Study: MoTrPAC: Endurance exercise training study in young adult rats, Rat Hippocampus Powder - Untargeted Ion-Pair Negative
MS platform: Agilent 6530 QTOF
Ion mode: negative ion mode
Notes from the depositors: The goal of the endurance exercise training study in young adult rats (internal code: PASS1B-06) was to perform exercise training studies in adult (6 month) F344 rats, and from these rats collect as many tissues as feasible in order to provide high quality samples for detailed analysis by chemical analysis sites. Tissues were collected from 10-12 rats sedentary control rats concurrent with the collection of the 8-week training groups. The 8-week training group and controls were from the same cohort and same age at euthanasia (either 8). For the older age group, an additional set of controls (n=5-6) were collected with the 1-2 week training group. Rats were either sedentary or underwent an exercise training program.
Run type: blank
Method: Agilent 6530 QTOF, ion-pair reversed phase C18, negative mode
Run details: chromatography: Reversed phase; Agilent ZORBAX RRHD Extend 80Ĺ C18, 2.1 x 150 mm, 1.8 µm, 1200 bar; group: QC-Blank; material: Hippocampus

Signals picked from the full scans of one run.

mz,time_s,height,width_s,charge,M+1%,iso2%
561.349,920,7.9e2,6,-,-,-
979.234,920,7.0e2,12,-,-,-
976.258,920,6.9e2,7,-,-,-
792.484,920,6.8e2,11,-,-,-
976.456,920,6.2e2,9,-,-,-
477.953,921,1.1e3,26,-,-,-
981.442,921,8.1e2,15,-,-,-
530.302,921,7.0e2,8,-,-,-
1151.394,921,7.0e2,7,-,-,-
405.223,921,6.9e2,6,-,-,-
599.475,921,6.7e2,13,-,-,-
495.332,921,6.0e2,10,-,-,-
321.210,922,6.3e2,8,-,-,-
810.280,922,6.1e2,9,-,-,-
478.294,923,1.5e3,11,-,-,-
551.032,923,1.1e3,29,-,-,-
328.198,923,7.2e2,23,-,-,-
825.595,923,6.2e2,12,-,-,-
478.300,924,9.5e2,12,-,-,-
148.970,924,7.3e2,16,-,-,-
812.598,924,6.9e2,31,-,-,-
633.040,924,6.6e2,10,-,-,-
542.298,924,6.1e2,6,-,-,-
665.340,925,1.6e3,8,1,60,-
754.295,925,1.2e3,13,-,-,-
644.347,925,7.9e2,11,-,-,-
969.723,925,7.4e2,10,-,-,-
562.931,925,7.4e2,16,-,-,-
381.247,925,6.6e2,13,-,-,-
804.637,925,6.2e2,9,-,-,-
1075.693,925,5.9e2,6,-,-,-
559.442,926,9.3e2,7,-,-,-
420.200,926,7.8e2,6,-,-,-
479.301,926,7.0e2,9,-,-,-
563.274,926,6.3e2,6,-,-,-
729.597,926,6.0e2,21,-,-,-
662.366,927,1.6e3,10,-,-,-
457.401,927,1.3e3,5,-,-,-
115.921,927,8.8e2,13,-,-,-
616.317,927,5.9e2,6,-,-,-
748.549,928,6.5e2,10,-,-,-
467.290,928,6.3e2,8,-,-,-
335.221,929,1.6e3,10,-,-,-
1094.203,929,1.1e3,10,-,-,-
439.273,929,6.9e2,7,-,-,-
1009.227,930,1.1e3,10,-,-,-
417.224,930,9.5e2,5,-,-,-
749.064,931,7.9e2,28,-,-,-
526.459,932,1.4e3,10,-,-,-
636.010,932,8.4e2,29,-,-,-
572.324,932,7.7e2,18,-,-,-
377.190,932,7.2e2,9,-,-,-
529.433,933,9.6e2,13,-,-,-
395.261,933,6.8e2,6,-,-,-
487.387,933,5.9e2,5,-,-,-
643.238,934,1.7e3,6,1,49,-
983.143,934,1.4e3,7,-,-,-
898.168,934,1.0e3,7,-,-,-
392.974,934,7.3e2,31,-,-,-
599.322,934,6.6e2,11,-,-,-
1153.099,934,6.0e2,7,-,-,-
813.193,935,1.6e3,6,-,-,-
388.210,935,1.5e3,5,-,-,-
520.310,935,1.3e3,8,-,-,-
538.352,935,1.1e3,8,-,-,-
63.993,935,9.1e2,25,-,-,-
1068.125,935,8.5e2,5,-,-,-
618.301,935,8.3e2,26,-,-,-
385.237,935,7.9e2,5,-,-,-
464.287,936,1.6e3,7,-,-,-
457.317,936,1.2e3,8,-,-,-
742.806,936,6.0e2,9,-,-,-
312.175,937,8.4e2,4,-,-,-
556.347,937,7.6e2,6,-,-,-
728.275,937,6.7e2,9,-,-,-
834.044,938,1.1e3,73,-,-,-
669.627,938,8.6e2,7,-,-,-
1146.931,938,7.5e2,13,-,-,-
403.297,938,6.8e2,10,-,-,-
1054.699,938,6.3e2,8,-,-,-
132.923,939,1.4e3,11,-,-,-
446.215,939,1.2e3,7,-,-,-
399.326,939,1.1e3,9,-,-,-
241.217,939,7.4e2,6,-,-,-
496.318,939,6.7e2,8,-,-,-
461.312,939,6.4e2,9,-,-,-
524.300,940,1.3e3,7,-,-,-
741.045,940,9.8e2,16,-,-,-
869.067,940,7.6e2,36,-,-,-
449.187,940,7.1e2,5,-,-,-
1004.013,940,6.5e2,9,-,-,-
568.359,941,1.3e3,15,-,-,-
443.241,941,1.3e3,8,-,-,-
1066.934,941,1.0e3,30,-,-,-
495.302,942,1.3e3,22,-,-,-
1124.000,942,1.2e3,21,-,-,-
912.765,943,1.2e3,27,-,-,-
807.615,943,7.1e2,8,-,-,-
976.972,943,6.8e2,50,-,-,-
1165.928,944,1.3e3,58,-,-,-
